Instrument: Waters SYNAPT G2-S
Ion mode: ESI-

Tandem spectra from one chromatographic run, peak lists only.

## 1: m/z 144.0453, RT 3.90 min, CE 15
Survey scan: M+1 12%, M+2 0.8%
m/z, интенсивность
144.045, 10000

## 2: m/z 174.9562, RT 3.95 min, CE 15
m/z, интенсивность
86.976, 10000
130.967, 7422
94.038, 5000
106.290, 2424

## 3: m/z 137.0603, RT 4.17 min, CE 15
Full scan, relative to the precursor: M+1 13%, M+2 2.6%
m/z, интенсивность
135.010, 10000

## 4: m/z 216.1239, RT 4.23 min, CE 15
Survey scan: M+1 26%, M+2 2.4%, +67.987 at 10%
m/z, интенсивность
137.060, 10000
122.037, 4280
138.060, 767
123.041, 526
73.988, 526
117.069, 442
163.042, 340
170.962, 340
187.077, 285
53.077, 272

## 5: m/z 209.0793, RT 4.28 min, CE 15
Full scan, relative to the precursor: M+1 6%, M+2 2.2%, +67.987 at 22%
m/z, интенсивность
141.092, 10000
209.078, 8374
163.074, 1344
142.092, 1010
161.059, 803
142.097, 596
143.899, 454
191.066, 454
182.089, 442
181.088, 367

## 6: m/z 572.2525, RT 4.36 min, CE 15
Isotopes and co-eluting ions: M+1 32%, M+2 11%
m/z, интенсивность
572.252, 10000
301.070, 417
529.126, 403
96.960, 383
316.088, 371
507.144, 320
331.111, 276
336.852, 222
316.103, 210
529.133, 201

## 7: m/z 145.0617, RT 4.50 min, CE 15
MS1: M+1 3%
m/z, интенсивность
117.035, 10000

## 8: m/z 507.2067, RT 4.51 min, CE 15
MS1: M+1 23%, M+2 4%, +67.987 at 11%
m/z, интенсивность
258.009, 10000
174.955, 8672
347.965, 7041
85.030, 5957
130.963, 5205
187.011, 5103
196.886, 5103
173.895, 3972
311.175, 3774
298.085, 3572

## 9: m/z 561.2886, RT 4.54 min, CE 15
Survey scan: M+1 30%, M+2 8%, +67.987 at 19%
m/z, интенсивность
269.151, 10000
145.062, 2482
319.191, 2253
561.290, 1968
207.150, 1729
270.153, 1554
127.051, 1514
251.141, 1276
225.163, 458
495.222, 437

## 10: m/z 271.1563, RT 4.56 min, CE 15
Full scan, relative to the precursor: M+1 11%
m/z, интенсивность
208.153, 10000
145.062, 7231
127.051, 6934
140.108, 4966
146.067, 4346
109.040, 3892
141.113, 3511
128.054, 3420
129.040, 2793
209.156, 2125

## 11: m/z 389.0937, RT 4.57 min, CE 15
m/z, интенсивность
345.155, 10000
85.028, 1026
99.008, 867
346.157, 833
113.023, 692
213.115, 393
127.053, 388
83.015, 379
175.024, 327
170.129, 303

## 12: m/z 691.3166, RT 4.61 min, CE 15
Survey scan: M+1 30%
m/z, интенсивность
345.155, 10000
346.158, 1460

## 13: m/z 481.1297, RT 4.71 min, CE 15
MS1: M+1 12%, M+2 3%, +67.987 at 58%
m/z, интенсивность
345.157, 10000
346.158, 4998
345.151, 4824
413.141, 4373
315.018, 4255
373.056, 3452
113.025, 2181
330.035, 2030
369.132, 1991
388.089, 1685

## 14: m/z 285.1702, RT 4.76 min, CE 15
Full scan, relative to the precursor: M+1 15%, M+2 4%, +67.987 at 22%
m/z, интенсивность
149.908, 10000
183.012, 8672
184.016, 3518
151.922, 2593
208.053, 2175
170.006, 1713
185.007, 1713
201.055, 1713
285.173, 1573
148.959, 1482

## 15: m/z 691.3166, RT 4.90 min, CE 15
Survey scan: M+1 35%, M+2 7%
m/z, интенсивность
345.155, 10000
346.158, 1759
347.161, 284

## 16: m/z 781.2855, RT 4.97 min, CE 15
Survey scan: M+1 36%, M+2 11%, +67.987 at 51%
m/z, интенсивность
713.301, 10000
187.005, 6177
558.791, 5293
608.996, 4707
776.961, 4412
512.873, 4265
496.152, 3823
248.968, 3677
351.048, 3677
305.102, 3235

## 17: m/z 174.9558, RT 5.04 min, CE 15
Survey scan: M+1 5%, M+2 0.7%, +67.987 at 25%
m/z, интенсивность
102.972, 10000
130.967, 9438
107.050, 7881
119.051, 5151
130.962, 3171

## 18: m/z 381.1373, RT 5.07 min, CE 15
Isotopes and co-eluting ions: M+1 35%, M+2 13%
m/z, интенсивность
381.136, 10000
205.087, 901
96.961, 509
185.099, 374
121.064, 303
179.050, 303
267.139, 297
245.088, 277
377.693, 264
176.043, 245

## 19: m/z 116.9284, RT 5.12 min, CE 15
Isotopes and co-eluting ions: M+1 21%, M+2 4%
m/z, интенсивность
99.926, 10000
116.929, 6001

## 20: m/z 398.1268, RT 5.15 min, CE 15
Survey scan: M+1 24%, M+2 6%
m/z, интенсивность
318.173, 10000
398.127, 4949
319.172, 3184
148.052, 1595
217.091, 1337
234.116, 834
319.180, 671
217.082, 669
161.057, 565
187.005, 484

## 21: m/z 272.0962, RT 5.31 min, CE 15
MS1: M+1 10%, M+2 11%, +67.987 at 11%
m/z, интенсивность
272.096, 10000
204.033, 5767
205.037, 2400
79.960, 1321
106.979, 1284
135.044, 1246
206.033, 1024
204.042, 931
208.137, 818
163.039, 781

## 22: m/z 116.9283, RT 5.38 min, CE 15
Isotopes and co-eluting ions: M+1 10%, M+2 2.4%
m/z, интенсивность
116.929, 10000
99.926, 9663

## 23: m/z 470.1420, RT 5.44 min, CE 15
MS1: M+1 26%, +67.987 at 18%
m/z, интенсивность
470.141, 10000
272.130, 9873
271.123, 7988
427.129, 5850
143.050, 3647
295.113, 3333
263.087, 3271
147.910, 3020
159.044, 2957
376.023, 2766

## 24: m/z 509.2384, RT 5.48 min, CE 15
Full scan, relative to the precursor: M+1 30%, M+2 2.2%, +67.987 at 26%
m/z, интенсивность
333.208, 10000
334.211, 1819
85.029, 517
467.148, 357
443.187, 314
286.002, 277
316.057, 271
335.210, 246
403.405, 246
445.114, 246

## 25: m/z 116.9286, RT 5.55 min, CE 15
m/z, интенсивность
99.926, 10000
116.929, 3999
100.927, 1440

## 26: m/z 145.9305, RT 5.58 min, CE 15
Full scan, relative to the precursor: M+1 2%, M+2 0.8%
m/z, интенсивность
58.211, 10000

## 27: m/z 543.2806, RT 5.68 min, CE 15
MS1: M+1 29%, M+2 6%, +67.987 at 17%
m/z, интенсивность
543.280, 10000
525.269, 182
337.235, 125
425.255, 118
461.146, 73
85.030, 72
113.023, 70
349.249, 66
461.136, 64

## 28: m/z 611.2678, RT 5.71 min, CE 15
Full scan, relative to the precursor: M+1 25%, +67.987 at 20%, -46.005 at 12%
m/z, интенсивность
543.279, 10000
565.266, 5742
565.253, 2639
536.263, 2236
544.285, 2015
321.208, 1669
388.106, 1633
438.264, 1526
566.254, 1420
535.264, 1384

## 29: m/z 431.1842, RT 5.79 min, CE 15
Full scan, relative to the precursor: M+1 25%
m/z, интенсивность
114.101, 10000
113.026, 9839
292.176, 8530
242.062, 7213
258.173, 7213
291.171, 6986
214.067, 6723
129.927, 6558
387.170, 6558
256.991, 6394

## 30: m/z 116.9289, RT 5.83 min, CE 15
m/z, интенсивность
100.419, 10000
116.929, 9375

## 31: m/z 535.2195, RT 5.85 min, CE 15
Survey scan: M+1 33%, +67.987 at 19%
m/z, интенсивность
378.309, 10000
490.134, 9382
420.253, 8771
71.014, 7344
362.194, 7344
156.872, 7140
157.086, 6936
79.958, 6733
135.085, 6733
279.075, 6529

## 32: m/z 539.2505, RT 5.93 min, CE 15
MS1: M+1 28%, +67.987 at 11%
m/z, интенсивность
403.009, 10000
335.222, 7900
297.073, 4634
276.203, 4358
423.237, 4312
389.233, 4175
539.244, 3853
497.222, 3486
151.005, 3433
266.106, 3257

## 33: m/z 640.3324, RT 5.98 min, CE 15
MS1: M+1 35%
m/z, интенсивность
640.333, 10000
464.302, 1204
506.018, 928
608.198, 431
121.139, 415
594.124, 399
540.419, 374
595.189, 330
171.946, 317
283.131, 317

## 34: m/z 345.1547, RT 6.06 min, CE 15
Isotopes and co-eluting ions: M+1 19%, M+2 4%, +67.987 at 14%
m/z, интенсивность
264.161, 10000
265.164, 3354
122.037, 1272
135.045, 1139
165.091, 645
108.021, 598
191.073, 588
201.050, 483
254.056, 456
273.111, 446

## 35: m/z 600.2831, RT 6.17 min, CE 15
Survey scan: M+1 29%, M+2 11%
m/z, интенсивность
600.284, 10000
96.960, 401

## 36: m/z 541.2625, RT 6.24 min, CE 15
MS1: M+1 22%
m/z, интенсивность
541.264, 10000
335.222, 189
275.201, 168
113.025, 133
510.243, 70
336.225, 54

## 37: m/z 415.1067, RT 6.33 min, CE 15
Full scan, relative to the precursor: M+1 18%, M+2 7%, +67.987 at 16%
m/z, интенсивность
211.043, 10000
226.067, 4929
241.091, 2234
183.048, 1108
212.048, 1005
135.046, 667
113.023, 562
85.028, 546
99.009, 486
239.166, 410

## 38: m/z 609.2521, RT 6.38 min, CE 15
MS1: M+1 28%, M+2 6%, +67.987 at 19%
m/z, интенсивность
562.232, 10000
540.252, 9902
563.233, 5679
541.265, 3333
541.252, 2494
154.996, 2079
562.246, 1830
564.250, 1672
563.181, 1118
193.034, 1090

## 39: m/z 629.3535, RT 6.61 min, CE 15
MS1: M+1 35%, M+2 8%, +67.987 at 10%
m/z, интенсивность
629.353, 10000
479.230, 808
561.644, 677
582.266, 599
193.034, 508
344.090, 489
167.107, 470
448.940, 461
582.284, 444
289.108, 442

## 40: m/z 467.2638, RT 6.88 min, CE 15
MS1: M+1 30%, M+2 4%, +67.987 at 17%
m/z, интенсивность
331.175, 10000
467.262, 4033
399.166, 3223
96.959, 1956
222.112, 1937
332.179, 1378
116.929, 1097
295.191, 941
121.926, 784
293.178, 710

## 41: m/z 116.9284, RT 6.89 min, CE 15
m/z, интенсивность
99.925, 10000
116.929, 4741
116.925, 1852
100.924, 1431

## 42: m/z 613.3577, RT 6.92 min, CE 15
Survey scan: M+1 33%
m/z, интенсивность
613.358, 10000
596.355, 153
483.582, 147
357.286, 91
553.347, 69
479.252, 68
496.335, 66
85.030, 55

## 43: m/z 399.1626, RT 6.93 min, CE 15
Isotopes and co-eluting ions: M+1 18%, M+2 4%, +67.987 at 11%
m/z, интенсивность
331.176, 10000
257.190, 3357
177.168, 2605
262.026, 2517
86.031, 2429
251.123, 2385
112.987, 2031
124.008, 1899
187.098, 1899
357.215, 1501

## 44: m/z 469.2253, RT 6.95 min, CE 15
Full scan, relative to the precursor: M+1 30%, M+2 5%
m/z, интенсивность
469.224, 10000
96.960, 3159
189.973, 486
275.026, 368
193.035, 367
297.207, 282
85.029, 271
99.926, 265
351.163, 265
163.028, 248

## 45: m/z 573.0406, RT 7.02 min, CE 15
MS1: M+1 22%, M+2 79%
m/z, интенсивность
175.025, 10000
146.083, 7144
461.128, 6572
298.820, 6284
181.104, 5571
377.202, 5571
437.177, 5142
369.260, 4714
508.253, 4570
480.251, 4285

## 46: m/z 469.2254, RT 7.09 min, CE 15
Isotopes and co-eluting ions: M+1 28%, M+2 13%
m/z, интенсивность
96.959, 10000
469.225, 9580
293.175, 1266
460.439, 1107
79.957, 1044
235.006, 1028
403.233, 996
398.248, 965
425.184, 901
439.470, 870

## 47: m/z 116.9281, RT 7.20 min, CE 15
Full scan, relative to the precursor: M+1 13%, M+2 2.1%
m/z, интенсивность
99.926, 10000
116.929, 3560
100.927, 2847
100.082, 1469
84.931, 1334
100.049, 756

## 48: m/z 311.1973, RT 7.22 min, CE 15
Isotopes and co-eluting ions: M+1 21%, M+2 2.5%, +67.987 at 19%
m/z, интенсивность
183.011, 10000
184.017, 3309
142.064, 2643
183.046, 2042
130.968, 1795
144.143, 1408
200.850, 1267
146.957, 1091
172.095, 1021
236.996, 1021

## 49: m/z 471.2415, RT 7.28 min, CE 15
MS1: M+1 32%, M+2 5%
m/z, интенсивность
471.241, 10000
96.960, 614

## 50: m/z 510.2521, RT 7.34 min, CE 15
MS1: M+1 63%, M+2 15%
m/z, интенсивность
510.252, 10000
430.296, 1517
96.960, 918
446.290, 889
431.296, 313
465.250, 271
446.306, 208
228.042, 202
278.183, 194
131.036, 191

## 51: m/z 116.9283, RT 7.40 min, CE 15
m/z, интенсивность
99.926, 10000
116.928, 5093
116.925, 1367
100.039, 465
101.923, 354
100.927, 279
101.931, 279

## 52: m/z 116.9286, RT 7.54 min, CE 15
m/z, интенсивность
116.930, 10000
99.925, 6689
100.925, 618

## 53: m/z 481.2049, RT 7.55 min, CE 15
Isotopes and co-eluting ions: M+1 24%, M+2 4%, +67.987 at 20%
m/z, интенсивность
407.428, 10000
414.230, 9390
350.243, 8716
351.127, 8428
414.218, 7856
413.221, 7417
305.209, 7144
255.228, 6284
425.253, 6143
208.959, 5571

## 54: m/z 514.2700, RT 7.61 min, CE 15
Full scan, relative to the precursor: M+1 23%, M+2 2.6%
m/z, интенсивность
433.318, 10000
514.267, 7135
432.311, 6588
433.307, 5449
434.318, 3568
446.289, 1516
434.329, 1171
113.024, 1137
369.185, 931
447.289, 879

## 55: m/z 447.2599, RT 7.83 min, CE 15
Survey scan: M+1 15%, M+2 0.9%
m/z, интенсивность
447.262, 10000
89.024, 8789
339.384, 7271
312.808, 6362
234.830, 5757
161.097, 5303
206.898, 4546
146.097, 4092
184.007, 3940
239.830, 3484

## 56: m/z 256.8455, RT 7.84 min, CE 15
m/z, интенсивность
116.927, 10000
195.179, 4358
170.875, 3953
116.931, 3406
165.869, 3345
99.925, 3142
189.245, 2837
119.048, 2026
213.087, 1722

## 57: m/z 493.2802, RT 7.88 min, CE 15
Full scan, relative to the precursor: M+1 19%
m/z, интенсивность
493.283, 10000
425.256, 3435
188.986, 3130
354.752, 3066
352.168, 2883
176.865, 2454
100.934, 2147
208.894, 1963
359.762, 1533
172.991, 1527

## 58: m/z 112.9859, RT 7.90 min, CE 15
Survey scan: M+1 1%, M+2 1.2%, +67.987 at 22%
m/z, интенсивность
99.926, 10000

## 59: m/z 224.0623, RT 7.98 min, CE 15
m/z, интенсивность
96.959, 10000
134.892, 5557

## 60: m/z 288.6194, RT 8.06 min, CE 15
m/z, интенсивность
223.998, 10000
155.951, 8472
96.961, 6824
159.895, 5416
191.038, 4444
147.891, 4028
156.869, 3472
101.924, 3056
164.991, 2778
57.898, 2640

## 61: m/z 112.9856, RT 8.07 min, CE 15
m/z, интенсивность
99.926, 10000
97.932, 2556
97.912, 1569
54.978, 1088

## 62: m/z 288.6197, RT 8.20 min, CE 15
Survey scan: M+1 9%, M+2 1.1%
m/z, интенсивность
180.856, 10000
95.933, 7183
124.005, 6968
176.857, 6665

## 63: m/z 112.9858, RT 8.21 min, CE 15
m/z, интенсивность
99.926, 10000
72.505, 500
100.012, 441

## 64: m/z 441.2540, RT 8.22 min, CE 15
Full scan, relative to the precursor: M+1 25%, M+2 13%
m/z, интенсивность
441.252, 10000
117.129, 621
221.181, 568
238.840, 396
280.858, 396
275.883, 370
289.139, 370
96.961, 357
130.977, 317
262.898, 317

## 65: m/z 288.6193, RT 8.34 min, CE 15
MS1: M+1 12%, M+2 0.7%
m/z, интенсивность
132.908, 10000
98.956, 9355
243.883, 4194
169.159, 3547
199.852, 3386
96.961, 3325
154.885, 3064
100.932, 2742

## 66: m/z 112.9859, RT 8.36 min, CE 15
m/z, интенсивность
99.925, 10000
55.948, 1492
97.931, 660
68.100, 367
83.930, 367

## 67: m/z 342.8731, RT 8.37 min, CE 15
m/z, интенсивность
315.249, 10000
315.257, 7456
316.259, 4829
159.928, 4722
297.247, 3533
148.898, 3433
104.929, 3328
209.827, 2576
317.263, 2576
148.037, 2039

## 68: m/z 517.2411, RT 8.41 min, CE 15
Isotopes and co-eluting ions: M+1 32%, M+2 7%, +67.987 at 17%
m/z, интенсивность
273.838, 10000
449.251, 9810
112.984, 9038
219.863, 9038
363.782, 6538
238.836, 6152
253.219, 6152
325.185, 5962
517.248, 5962
441.366, 5386

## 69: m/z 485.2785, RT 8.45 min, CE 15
m/z, интенсивность
485.279, 10000
112.986, 1081
257.216, 1081
400.735, 1021
335.060, 901
97.064, 811
296.839, 751
211.045, 721
283.115, 690
138.910, 660

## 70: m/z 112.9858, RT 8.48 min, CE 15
m/z, интенсивность
99.925, 10000
64.052, 948

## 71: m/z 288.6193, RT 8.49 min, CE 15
m/z, интенсивность
160.905, 10000
199.851, 6699
247.986, 3711
132.948, 3196
249.243, 2783
143.089, 2474
155.950, 2268
183.857, 2268
141.031, 2047
179.148, 1959

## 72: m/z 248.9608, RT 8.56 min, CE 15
m/z, интенсивность
184.995, 10000
172.985, 9331
129.070, 5933
157.892, 5332
234.832, 5000
96.960, 4666

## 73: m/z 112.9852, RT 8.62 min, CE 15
m/z, интенсивность
99.926, 10000
97.932, 1229

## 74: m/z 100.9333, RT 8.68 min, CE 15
m/z, интенсивность
100.927, 10000
99.925, 8857

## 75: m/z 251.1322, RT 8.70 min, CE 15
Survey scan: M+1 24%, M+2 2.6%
m/z, интенсивность
251.132, 10000
184.001, 2607
187.014, 2607
179.970, 2155
186.145, 1702

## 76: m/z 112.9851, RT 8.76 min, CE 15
m/z, интенсивность
99.926, 10000

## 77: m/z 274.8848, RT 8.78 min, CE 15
m/z, интенсивность
151.026, 10000
206.895, 8110
116.934, 7026
100.929, 6216
116.920, 5674
117.116, 5674
138.910, 4055
200.848, 4055

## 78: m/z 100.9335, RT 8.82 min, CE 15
m/z, интенсивность
83.931, 10000

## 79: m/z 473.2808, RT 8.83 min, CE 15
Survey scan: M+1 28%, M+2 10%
m/z, интенсивность
473.283, 10000
205.162, 3062
457.254, 1486
238.835, 801
183.013, 789
206.166, 565
336.765, 421
458.274, 421
165.865, 407
300.818, 407

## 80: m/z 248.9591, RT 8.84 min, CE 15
m/z, интенсивность
184.000, 10000
68.492, 8770
219.599, 7803
100.065, 5610
80.855, 3416

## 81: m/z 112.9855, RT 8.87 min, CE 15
m/z, интенсивность
99.926, 10000
99.921, 1403

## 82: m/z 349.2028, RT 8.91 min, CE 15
m/z, интенсивность
266.058, 10000
81.962, 8096
271.222, 5952
274.877, 5952
184.148, 5000
134.866, 4285
119.092, 4048
116.926, 3809
259.072, 3809
332.851, 3809

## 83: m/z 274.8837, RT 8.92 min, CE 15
m/z, интенсивность
115.920, 10000
189.974, 6001
199.851, 4375
206.898, 2749
274.881, 2749
126.009, 2625
214.040, 2625
200.850, 2500

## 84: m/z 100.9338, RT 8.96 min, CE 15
m/z, интенсивность
99.926, 10000
100.933, 2024

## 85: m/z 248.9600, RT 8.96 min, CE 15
m/z, интенсивность
234.112, 10000
235.006, 4834
234.123, 3416
221.105, 2917
188.013, 2834
147.042, 1750
189.127, 1750
235.122, 1750
124.001, 1583
205.252, 1583

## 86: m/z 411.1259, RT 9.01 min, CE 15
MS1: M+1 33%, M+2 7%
m/z, интенсивность
310.194, 10000
395.109, 9321
377.094, 7720
138.910, 7280
394.123, 7280
300.801, 6562
393.115, 6265
273.106, 5825
108.055, 5679
209.073, 5244

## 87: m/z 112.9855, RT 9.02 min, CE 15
m/z, интенсивность
99.926, 10000
111.225, 1187
100.565, 1074
64.359, 950

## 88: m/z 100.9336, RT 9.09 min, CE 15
m/z, интенсивность
100.931, 10000
78.011, 4753
68.254, 4324
76.322, 3784

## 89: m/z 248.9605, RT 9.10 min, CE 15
m/z, интенсивность
205.159, 10000
205.166, 2793
224.034, 2773
189.130, 1333
205.900, 1173
96.957, 1101
116.928, 960
173.097, 906

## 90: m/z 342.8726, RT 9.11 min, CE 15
m/z, интенсивность
299.260, 10000
297.243, 1245
192.830, 1002
214.915, 814
154.947, 668
212.881, 668
297.250, 640
199.850, 605
301.267, 584
166.969, 564

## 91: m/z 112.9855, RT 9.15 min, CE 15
m/z, интенсивность
99.925, 10000
99.931, 1908
100.111, 1310
100.165, 689
99.684, 655

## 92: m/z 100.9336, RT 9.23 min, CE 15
m/z, интенсивность
100.935, 10000
78.378, 5239

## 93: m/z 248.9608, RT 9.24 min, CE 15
m/z, интенсивность
90.525, 10000

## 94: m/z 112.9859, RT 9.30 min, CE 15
m/z, интенсивность
99.927, 10000
97.931, 3728
83.931, 1035

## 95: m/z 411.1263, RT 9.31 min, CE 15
m/z, интенсивность
206.901, 10000
394.114, 5039
255.231, 3965
365.124, 3562
377.085, 3494
98.941, 3159
350.130, 2957
116.928, 2554
187.007, 2554
270.979, 2284

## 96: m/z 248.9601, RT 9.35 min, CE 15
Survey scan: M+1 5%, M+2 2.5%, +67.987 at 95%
m/z, интенсивность
205.000, 10000
159.894, 6182
109.070, 4363
166.009, 3586
116.930, 3455
112.983, 3274

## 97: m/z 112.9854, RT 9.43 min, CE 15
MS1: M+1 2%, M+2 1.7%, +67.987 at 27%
m/z, интенсивность
99.926, 10000
100.081, 555
99.995, 444
99.982, 399
79.023, 355
100.024, 324

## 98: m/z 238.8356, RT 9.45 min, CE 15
m/z, интенсивность
115.921, 10000
238.832, 7788
194.047, 3823
238.839, 3557
116.922, 3442
176.894, 2422
197.120, 1912
207.041, 1912
115.917, 1909

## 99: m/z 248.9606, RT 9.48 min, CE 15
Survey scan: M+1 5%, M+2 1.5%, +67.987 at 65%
m/z, интенсивность
116.928, 10000
205.047, 5713
184.108, 3572
160.865, 2571
143.900, 2285
106.943, 2142
204.961, 2000

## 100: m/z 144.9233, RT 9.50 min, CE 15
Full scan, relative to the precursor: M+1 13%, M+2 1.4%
m/z, интенсивность
100.934, 10000
53.189, 3833
